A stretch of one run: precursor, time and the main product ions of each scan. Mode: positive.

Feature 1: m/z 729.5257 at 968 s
m/z (Th) | Abundance
97.1025 | 39
369.3015 | 15
407.2043 | 8
587.9143 | 32
588.5471 | 23
599.0026 | 11
670.4619 | 8
692.4493 | 21
729.5250 | 999

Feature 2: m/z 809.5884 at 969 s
m/z (Th) | Abundance
388.6537 | 7
419.3908 | 9
540.3641 | 9
614.1525 | 28
614.4429 | 5
648.3370 | 7
747.2978 | 13
750.5244 | 17
751.8823 | 6
771.3693 | 17
785.9850 | 7
786.2763 | 14
787.0309 | 10
800.2184 | 9
803.8505 | 32
804.5938 | 58
804.7215 | 8
809.5876 | 999

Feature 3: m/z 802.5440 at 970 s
m/z (Th) | Abundance
442.4432 | 24
521.2059 | 13
575.4914 | 12
617.7219 | 16
748.6404 | 95
751.1915 | 15
756.5455 | 32
764.8245 | 96
764.9310 | 6
770.5519 | 11
778.9811 | 15
783.8657 | 21
786.6800 | 6
791.1644 | 36
792.7193 | 9
799.9493 | 83
802.5432 | 999

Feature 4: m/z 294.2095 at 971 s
m/z (Th) | Abundance
84.9605 | 254
84.9805 | 33
88.0198 | 155
90.9793 | 50
107.0483 | 130
111.0396 | 115
149.0270 | 119
150.1385 | 252
157.0998 | 218
160.9017 | 183
160.9278 | 23
179.9000 | 147
210.9644 | 48
216.9964 | 75
230.9219 | 75
232.9707 | 165
244.9273 | 73
247.0961 | 200
294.2104 | 999

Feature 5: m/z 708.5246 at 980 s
m/z (Th) | Abundance
115.0745 | 47
133.0880 | 111
161.1035 | 25
177.1099 | 46
184.0746 | 999
185.0766 | 244
186.0760 | 107
186.8469 | 53
186.9738 | 22
193.0541 | 53
279.8179 | 55
326.2040 | 22
378.7833 | 30
495.2585 | 52
551.3276 | 92
561.6289 | 32
607.3958 | 174
663.4565 | 334
663.5108 | 38
664.4576 | 50

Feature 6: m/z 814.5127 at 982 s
m/z (Th) | Abundance
69.0694 | 41
86.0955 | 78
99.0813 | 24
146.9831 | 200
185.0792 | 25
268.0234 | 30
414.2740 | 21
500.3185 | 26
551.5037 | 38
573.4840 | 66
574.4851 | 29
609.5284 | 21
690.8281 | 21
695.4573 | 33
697.4814 | 307
698.4845 | 36
713.3099 | 35
750.8768 | 30
753.3739 | 29
754.5389 | 37
755.4956 | 39
756.4350 | 21
756.5540 | 999
757.5583 | 216
782.5721 | 23
814.5078 | 103

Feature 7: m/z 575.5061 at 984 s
m/z (Th) | Abundance
411.1946 | 13
454.4340 | 46
504.1908 | 68
511.7852 | 16
535.7851 | 7
541.0917 | 10
543.1407 | 5
543.3019 | 38
575.5069 | 999

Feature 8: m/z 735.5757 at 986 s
m/z (Th) | Abundance
86.0972 | 28
184.0744 | 999
185.0789 | 175
735.5742 | 138

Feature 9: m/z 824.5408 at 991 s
m/z (Th) | Abundance
57.0696 | 24
83.0847 | 36
86.0967 | 26
146.9813 | 164
240.2404 | 32
299.2784 | 45
339.2015 | 24
441.2480 | 22
478.3297 | 23
551.4974 | 44
551.5200 | 38
568.2330 | 25
573.4880 | 136
574.4977 | 22
697.4758 | 309
698.4966 | 25
756.5533 | 999
757.5580 | 102
765.4919 | 20

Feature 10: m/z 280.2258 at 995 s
m/z (Th) | Abundance
90.9766 | 440
110.0968 | 90
135.1143 | 362
147.1160 | 69
150.0322 | 781
150.0969 | 20
156.8920 | 138
162.9479 | 456
168.0421 | 63
197.9699 | 276
205.8324 | 125
225.0452 | 183
236.8157 | 33
280.2249 | 999

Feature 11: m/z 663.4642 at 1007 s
m/z (Th) | Abundance
57.0685 | 53
99.1161 | 32
193.1249 | 23
239.1578 | 21
363.1674 | 27
379.2641 | 46
419.3614 | 37
439.2049 | 99
440.2144 | 20
495.2685 | 726
497.3776 | 48
527.2867 | 26
551.3296 | 999
552.3336 | 74
607.3942 | 722
608.3259 | 22
608.3975 | 102

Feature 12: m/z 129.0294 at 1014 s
m/z (Th) | Abundance
75.0220 | 7
83.0856 | 15
97.0046 | 254
97.0671 | 47
97.0872 | 6
97.1077 | 17
100.9300 | 56
109.0246 | 143
111.0823 | 25
129.0311 | 999

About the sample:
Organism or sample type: Mus musculus
Instrument: 6545 Q-TOF LC/MS
Health: ARDS
Material: bronchoalveolar lavage fluid
Latitude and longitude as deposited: 40.00 N, 83.02 W
Extract: chloroform-methanol-water (1:3:1)
Treatment: ARDS, sham treatment
Dataset: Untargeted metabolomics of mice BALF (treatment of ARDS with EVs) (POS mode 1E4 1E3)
